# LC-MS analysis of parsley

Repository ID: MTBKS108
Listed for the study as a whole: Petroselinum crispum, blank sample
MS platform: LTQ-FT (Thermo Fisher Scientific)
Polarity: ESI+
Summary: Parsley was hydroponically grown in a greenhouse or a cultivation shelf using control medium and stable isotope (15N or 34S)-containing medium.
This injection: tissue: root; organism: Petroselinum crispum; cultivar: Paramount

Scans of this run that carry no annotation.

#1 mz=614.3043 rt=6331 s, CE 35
290.681   7
521.733   11
523.920   61
524.933   17
538.719   7
541.542   39
551.780   23
553.574   8
567.306   8
570.059   19
574.994   19
583.733   9
586.031   13
587.157   21
590.769   12
592.332   7
593.187   14
595.614   100
596.851   41
599.700   7
600.577   15
606.444   10

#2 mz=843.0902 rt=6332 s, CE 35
583.076   43
607.911   75
685.809   64
718.534   27
752.617   82
753.415   65
754.884   39
768.786   100
769.741   41
795.891   17
796.964   22
797.758   46
798.569   82
799.604   41
814.797   30
820.600   27
823.656   15
824.633   82
825.791   18
827.835   22
828.813   22
835.151   88

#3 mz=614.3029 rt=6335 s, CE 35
253.319   6
466.036   7
497.971   6
507.240   7
523.890   36
540.271   9
541.765   9
556.952   7
567.762   14
568.920   14
570.900   14
576.885   16
578.002   33
586.510   9
593.215   6
595.762   100
596.737   46
598.696   10
600.630   9
601.811   6
602.575   17
605.640   20

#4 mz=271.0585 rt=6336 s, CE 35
152.950   15
180.968   7
211.101   3
214.044   8
217.020   2
218.937   3
225.157   3
227.024   18
229.207   6
230.021   8
230.734   10
238.788   5
239.855   12
241.005   11
242.814   17
248.207   4
252.903   100
253.810   3
255.017   11
255.959   5
260.919   3
261.906   29

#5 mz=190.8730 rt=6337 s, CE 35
135.117   1
148.905   3
162.021   3
163.061   2
172.040   16
172.850   100

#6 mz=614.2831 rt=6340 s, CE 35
394.208   11
411.486   9
461.396   10
479.952   21
523.859   100
524.541   11
537.823   11
541.411   13
542.624   9
562.627   13
568.755   17
569.723   16
571.619   14
578.946   26
583.530   14
585.821   14
586.479   18
595.800   89
596.785   19
600.821   18
602.760   19
605.249   11

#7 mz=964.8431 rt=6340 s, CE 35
651.074   96
837.838   24
865.646   32
886.389   61
890.547   12
892.638   48
916.688   100
918.492   28
927.581   35
944.824   27
946.596   44
957.287   19

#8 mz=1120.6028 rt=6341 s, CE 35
1013.409   36
1031.277   100
1092.758   54
1106.003   99
1107.379   78

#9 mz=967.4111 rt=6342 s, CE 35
776.275   12
824.902   20
838.759   26
895.233   12
920.232   42
923.571   19
937.411   23
941.045   9
948.618   9
952.276   100

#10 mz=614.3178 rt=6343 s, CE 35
451.874   13
498.840   12
523.786   89
525.075   35
540.840   36
541.646   57
542.500   35
550.767   34
552.728   12
554.740   39
567.930   28
570.200   32
577.010   11
586.971   16
591.920   15
593.032   22
595.784   100
596.687   90
598.787   37
599.961   24
605.309   25
608.852   8

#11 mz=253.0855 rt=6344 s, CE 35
105.019   6
129.038   3
151.023   39
151.816   4
169.041   6
181.131   6
195.015   4
197.132   7
206.006   4
207.110   11
208.908   26
210.034   9
212.025   6
223.081   5
225.130   63
226.096   7
234.277   4
234.903   100
235.984   9
237.987   14
247.918   5
250.787   3

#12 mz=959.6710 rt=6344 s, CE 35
427.284   29
575.451   27
664.319   44
701.965   42
768.600   50
796.271   80
869.748   28
885.468   23
903.433   47
913.379   14
914.334   100
916.750   41
929.383   32
941.469   22
942.648   35
945.312   91

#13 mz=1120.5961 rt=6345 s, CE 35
1030.609   100
1076.535   57
1102.488   76

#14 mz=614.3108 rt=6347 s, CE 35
366.151   15
444.098   20
461.879   15
474.532   19
512.727   17
523.733   76
524.988   31
531.736   25
533.829   52
539.961   37
541.036   19
541.949   17
548.727   15
554.531   15
568.808   26
569.789   25
570.581   15
572.111   22
593.365   28
595.825   100
596.737   23
600.090   30

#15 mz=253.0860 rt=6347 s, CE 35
129.097   3
133.102   2
145.148   5
151.052   23
179.092   3
182.130   2
197.034   7
206.944   7
209.020   27
210.904   4
212.093   4
221.045   2
224.055   7
225.060   40
226.167   5
231.887   2
234.842   100
235.953   6
237.833   7
238.952   5
242.870   3
250.716   4

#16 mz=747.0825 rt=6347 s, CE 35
628.993   17
657.738   16
668.052   44
674.033   7
700.763   17
709.872   100
718.482   12
728.792   57

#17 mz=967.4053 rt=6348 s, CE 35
775.772   100
860.215   35
887.658   22
908.925   11
922.994   42
940.010   46
949.691   40

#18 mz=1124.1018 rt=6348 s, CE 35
321.975   85
991.362   62
1084.236   74
1111.845   100

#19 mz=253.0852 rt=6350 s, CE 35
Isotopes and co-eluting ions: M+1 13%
120.002   3
145.017   10
150.916   41
152.056   6
166.120   2
181.149   5
185.170   4
197.213   7
198.052   3
206.973   7
209.079   37
210.124   16
211.934   2
220.098   6
221.004   6
223.217   2
225.098   49
229.207   7
234.835   100
236.017   11
238.142   6
238.953   7

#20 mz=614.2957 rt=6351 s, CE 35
483.940   37
485.027   17
523.848   93
524.957   20
533.776   23
539.649   24
540.883   14
549.824   12
552.109   79
552.820   17
567.879   23
569.016   37
569.883   53
570.822   68
571.435   13
572.787   24
577.451   71
583.602   54
586.790   21
595.895   100
596.942   37
598.658   18

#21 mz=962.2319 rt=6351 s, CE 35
502.191   45
812.530   25
830.798   60
856.493   18
886.011   50
886.653   49
905.676   100
917.856   65
931.593   25
944.207   43
951.624   96

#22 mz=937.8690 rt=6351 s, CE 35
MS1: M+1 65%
417.449   28
652.964   19
735.871   23
834.019   88
838.541   27
848.734   36
891.821   100
893.244   22
911.448   15
919.597   88
922.610   47

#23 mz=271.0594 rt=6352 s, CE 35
153.053   26
177.147   6
185.233   4
196.928   4
199.093   3
200.181   2
203.094   2
213.101   5
215.113   2
223.048   3
227.078   17
229.127   3
230.928   7
239.930   14
242.857   58
244.224   4
247.058   3
252.922   100
254.830   5
261.023   12
261.866   33
267.100   7

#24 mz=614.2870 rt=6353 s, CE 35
393.320   6
480.345   7
507.736   6
522.576   17
523.843   98
524.874   19
533.686   18
539.862   12
551.488   8
557.413   9
568.070   16
570.732   45
574.574   9
576.863   15
581.086   8
585.402   28
588.580   8
590.968   38
593.464   18
595.606   78
596.863   100
598.805   15

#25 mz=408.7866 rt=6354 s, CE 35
318.837   100
320.979   1
346.842   1
350.206   2
350.866   4
362.082   2
362.938   2
364.097   17
365.131   10
376.860   2
382.995   1
390.735   4
393.047   1
394.085   4
399.432   2
400.314   1
403.908   1

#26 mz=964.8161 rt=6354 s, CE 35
818.512   71
820.717   19
864.517   66
874.898   88
891.169   100
892.429   24
949.682   15
956.312   26

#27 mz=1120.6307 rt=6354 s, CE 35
878.404   100
1027.859   100

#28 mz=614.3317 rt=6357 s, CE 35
298.726   39
441.463   12
455.054   17
496.954   8
523.847   100
534.792   6
539.830   84
540.908   24
542.915   6
552.004   7
565.225   9
567.617   66
568.510   24
570.695   10
573.483   20
574.513   40
578.713   12
586.935   14
596.044   55
596.868   82
599.627   23
605.274   29

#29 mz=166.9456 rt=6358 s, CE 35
136.980   1
148.961   100
150.889   20

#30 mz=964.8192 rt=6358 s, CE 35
865.792   77
874.777   60
918.593   13
937.769   70
946.311   27
948.820   100

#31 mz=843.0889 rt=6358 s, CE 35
737.691   100
